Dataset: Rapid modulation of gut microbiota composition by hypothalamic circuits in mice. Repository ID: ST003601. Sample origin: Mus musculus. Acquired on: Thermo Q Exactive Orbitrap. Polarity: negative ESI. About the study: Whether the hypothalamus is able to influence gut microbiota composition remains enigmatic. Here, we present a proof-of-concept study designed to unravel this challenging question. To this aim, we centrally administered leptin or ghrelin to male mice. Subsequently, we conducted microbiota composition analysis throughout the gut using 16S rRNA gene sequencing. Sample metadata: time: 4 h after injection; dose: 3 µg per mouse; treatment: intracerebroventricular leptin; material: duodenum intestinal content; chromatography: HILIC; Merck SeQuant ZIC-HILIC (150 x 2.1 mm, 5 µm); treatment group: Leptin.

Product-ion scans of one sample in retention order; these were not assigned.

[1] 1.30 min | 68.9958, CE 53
m/z         Intensität
=======================
52.6189     868
53.2365     1000
55.0068     925

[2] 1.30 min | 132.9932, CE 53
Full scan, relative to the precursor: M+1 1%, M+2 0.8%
m/z         Intensität
=======================
68.9958     1000
91.9926     47
112.9869    189
113.8745    33

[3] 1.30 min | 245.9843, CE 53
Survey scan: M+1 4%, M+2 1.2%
m/z         Intensität
=======================
61.9883     1000
91.9893     74

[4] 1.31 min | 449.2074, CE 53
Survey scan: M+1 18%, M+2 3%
m/z         Intensität
=======================
61.9884     1000
91.9916     55
130.0888    30
307.0091    21
386.2127    24

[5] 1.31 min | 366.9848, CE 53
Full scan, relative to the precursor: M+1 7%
m/z         Intensität
=======================
68.9958     1000
91.9896     64
112.9870    212
182.9904    56

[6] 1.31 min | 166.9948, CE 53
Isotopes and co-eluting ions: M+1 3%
m/z         Intensität
=======================
68.9958     1000
91.9882     281
91.9941     284
131.8698    128

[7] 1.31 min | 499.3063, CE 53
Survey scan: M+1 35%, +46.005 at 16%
m/z         Intensität
=======================
79.9578     546
91.9913     295
125.1398    177
135.1472    183
229.9631    186
260.0315    168
341.3891    178
480.9254    185
499.2990    1000

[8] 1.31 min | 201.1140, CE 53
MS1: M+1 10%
m/z         Intensität
=======================
50.1586     421
62.7213     488
64.1456     473
67.9519     482
81.1964     527
91.9906     1000
98.5415     571
183.5953    515
190.1499    531

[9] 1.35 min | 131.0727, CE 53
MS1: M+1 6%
m/z         Intensität
=======================
69.0346     215
85.0664     1000
91.9915     74
131.0728    976

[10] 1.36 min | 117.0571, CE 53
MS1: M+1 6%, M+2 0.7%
m/z         Intensität
=======================
71.0504     868
73.0296     25
115.0413    23
117.0572    1000

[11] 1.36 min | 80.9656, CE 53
m/z         Intensität
=======================
80.9657     1000

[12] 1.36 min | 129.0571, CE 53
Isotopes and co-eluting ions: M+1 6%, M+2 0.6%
m/z         Intensität
=======================
50.4851     83
50.8722     87
84.9439     198
91.9918     111
106.5214    94
129.0573    1000

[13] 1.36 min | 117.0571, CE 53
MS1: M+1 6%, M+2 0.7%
m/z         Intensität
=======================
66.9243     149
71.0504     250
72.0537     1000
106.1367    182

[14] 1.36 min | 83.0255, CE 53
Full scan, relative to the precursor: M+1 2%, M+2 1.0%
m/z         Intensität
=======================
65.2173     27
83.0256     1000

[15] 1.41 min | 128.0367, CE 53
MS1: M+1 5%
m/z         Intensität
=======================
52.0001     92
57.9756     116
67.0416     115
70.9838     130
91.9906     171
123.8903    100
128.0367    1000

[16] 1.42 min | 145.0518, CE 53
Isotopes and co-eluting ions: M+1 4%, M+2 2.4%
m/z         Intensität
=======================
80.9962     123
87.0095     282
99.9268     863
115.9219    1000

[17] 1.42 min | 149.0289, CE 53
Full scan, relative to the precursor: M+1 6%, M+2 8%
m/z         Intensität
=======================
57.9426     525
80.8932     588
87.9912     600
91.9929     1000
103.0410    706
106.0922    666
106.9052    704
133.0905    640

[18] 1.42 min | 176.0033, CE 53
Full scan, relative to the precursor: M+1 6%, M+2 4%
m/z         Intensität
=======================
52.0784     186
91.9881     193
96.0465     1000
102.0934    194

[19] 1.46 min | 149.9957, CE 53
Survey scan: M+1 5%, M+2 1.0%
m/z         Intensität
=======================
65.0685     171
84.8653     157
91.9924     183
106.0062    449
124.0086    168
124.0178    164
149.9961    1000

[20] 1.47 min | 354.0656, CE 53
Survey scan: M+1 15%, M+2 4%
m/z         Intensität
=======================
91.9886     23
91.9934     32
129.1260    22
144.0467    237
145.0547    65
158.0623    53
159.0336    28
160.0428    29
173.0494    200
174.0574    149
184.0416    32
186.0571    1000
187.0647    127
188.0364    53
230.1192    742
274.1092    130
322.1723    23
354.0665    294

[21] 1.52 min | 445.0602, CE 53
m/z         Intensität
=======================
79.9580     1000
91.9899     503
96.9607     503
392.7466    514

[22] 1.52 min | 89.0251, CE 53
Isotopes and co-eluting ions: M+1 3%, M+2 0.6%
m/z         Intensität
=======================
71.0139     26
87.0093     22
89.0251     1000

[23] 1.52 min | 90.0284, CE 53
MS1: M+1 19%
m/z         Intensität
=======================
72.0174     28
88.0126     20
90.0284     1000

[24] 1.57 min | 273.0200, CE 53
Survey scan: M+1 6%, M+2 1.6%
m/z         Intensität
=======================
68.9958     1000
89.0251     324
91.9941     21
112.9871    197
182.9897    22

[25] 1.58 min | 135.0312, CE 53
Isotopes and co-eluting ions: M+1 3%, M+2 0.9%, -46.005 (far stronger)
m/z         Intensität
=======================
89.0251     1000
91.9875     40
91.9936     70
92.0264     43
135.0322    30

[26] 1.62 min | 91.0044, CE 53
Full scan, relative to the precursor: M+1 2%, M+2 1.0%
m/z         Intensität
=======================
55.0710     895
62.5082     873
67.5835     871
73.0191     1000
88.8154     933

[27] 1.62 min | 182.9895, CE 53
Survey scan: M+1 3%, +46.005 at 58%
m/z         Intensität
=======================
68.9958     1000
112.9871    254

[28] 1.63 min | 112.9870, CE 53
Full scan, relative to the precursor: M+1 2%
m/z         Intensität
=======================
68.9958     1000
112.9871    42

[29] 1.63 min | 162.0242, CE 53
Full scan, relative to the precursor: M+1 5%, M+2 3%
m/z         Intensität
=======================
53.5610     591
53.6608     559
55.4119     679
59.4429     672
64.5278     736
81.1539     754
84.0460     1000
100.1726    714
112.6677    771

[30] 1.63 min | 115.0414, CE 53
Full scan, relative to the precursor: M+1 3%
m/z         Intensität
=======================
52.7021     770
71.0640     825
73.3730     972
83.0232     969
102.2410    1000

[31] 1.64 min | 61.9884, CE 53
m/z         Intensität
=======================
61.9883     1000

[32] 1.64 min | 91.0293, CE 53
m/z         Intensität
=======================
61.6040     57
75.2139     57
84.2638     56
88.4226     64
91.0294     1000

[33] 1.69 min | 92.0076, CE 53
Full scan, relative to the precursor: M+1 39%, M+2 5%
m/z         Intensität
=======================
82.4384     842
89.5260     1000

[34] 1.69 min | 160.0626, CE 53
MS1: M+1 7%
m/z         Intensität
=======================
76.9423     513
91.9908     782
107.8852    561
160.0630    1000

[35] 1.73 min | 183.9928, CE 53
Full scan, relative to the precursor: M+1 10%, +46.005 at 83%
m/z         Intensität
=======================
50.9132     41
68.9958     1000
69.9992     496
112.9872    69
113.9905    235
142.0943    52

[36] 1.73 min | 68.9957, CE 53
m/z         Intensität
=======================
57.9803     1000
64.3506     931

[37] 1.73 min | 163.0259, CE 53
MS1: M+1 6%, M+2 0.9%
m/z         Intensität
=======================
50.2103     478
52.9059     468
57.8018     460
71.5002     568
91.9903     1000
103.3903    551
110.2886    554

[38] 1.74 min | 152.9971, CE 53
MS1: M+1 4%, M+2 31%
m/z         Intensität
=======================
53.1664     467
64.1651     451
84.9310     471
91.9916     1000
121.1229    492

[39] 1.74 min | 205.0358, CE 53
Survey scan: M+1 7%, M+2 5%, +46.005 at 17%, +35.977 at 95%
m/z         Intensität
=======================
55.5608     398
61.6747     341
66.2759     334
68.5483     347
70.7030     354
72.9932     398
91.9941     1000
106.3952    383
135.5562    412
188.0079    506
194.2670    447

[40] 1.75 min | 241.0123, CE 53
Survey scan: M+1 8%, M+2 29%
m/z         Intensität
=======================
52.8924     304
58.1380     346
58.4809     346
60.7799     347
70.3144     469
71.5766     449
72.5451     455
91.9909     1000
105.6024    413
176.9458    411

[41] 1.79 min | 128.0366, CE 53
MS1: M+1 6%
m/z         Intensität
=======================
57.9757     188
91.9884     206
91.9931     239
125.0447    171
128.0370    1000

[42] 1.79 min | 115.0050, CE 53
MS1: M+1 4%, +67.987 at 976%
m/z         Intensität
=======================
61.8909     22
71.0140     1000
82.0604     20
91.9901     35
115.0052    83

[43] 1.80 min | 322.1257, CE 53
m/z         Intensität
=======================
61.9883     1000
66.0428     27
79.9578     220
91.0564     47
93.0355     180
94.0388     118
119.0518    214
120.0553    234
121.0310    311
122.0345    224
130.0885    34
135.0469    35
136.0504    40
143.1200    66
195.7877    36
198.9473    28
242.0924    39

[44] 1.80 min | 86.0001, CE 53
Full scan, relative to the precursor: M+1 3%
m/z         Intensität
=======================
53.4117     78
56.2321     68
59.2059     61
63.9007     71
64.5786     66
86.0002     1000

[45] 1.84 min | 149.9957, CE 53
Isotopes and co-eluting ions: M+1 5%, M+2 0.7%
m/z         Intensität
=======================
69.8922     232
87.0327     265
106.0061    491
149.9960    1000

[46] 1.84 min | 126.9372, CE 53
m/z         Intensität
=======================
57.4330     74
61.3275     93
61.3768     81
72.4871     92
80.8506     98
82.9465     1000
91.9908     117

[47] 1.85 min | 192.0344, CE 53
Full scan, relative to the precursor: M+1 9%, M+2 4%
m/z         Intensität
=======================
56.0365     404
80.0164     381
91.9897     1000
114.0577    548
165.1861    483

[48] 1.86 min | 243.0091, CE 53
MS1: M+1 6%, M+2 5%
m/z         Intensität
=======================
66.0036     398
79.4123     357
91.9908     1000
168.4635    371

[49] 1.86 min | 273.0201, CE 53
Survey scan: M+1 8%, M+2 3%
m/z         Intensität
=======================
58.0299     398
63.0898     127
68.9960     264
73.9467     131
79.9579     438
91.9896     328
122.0385    169
123.0465    884
165.8136    145
194.0836    1000
220.9547    139

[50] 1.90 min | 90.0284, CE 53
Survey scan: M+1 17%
m/z         Intensität
=======================
79.5009     62
90.0285     1000

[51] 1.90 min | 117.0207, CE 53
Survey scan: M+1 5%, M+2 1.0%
m/z         Intensität
=======================
73.0297     337
74.0331     1000
100.0132    109
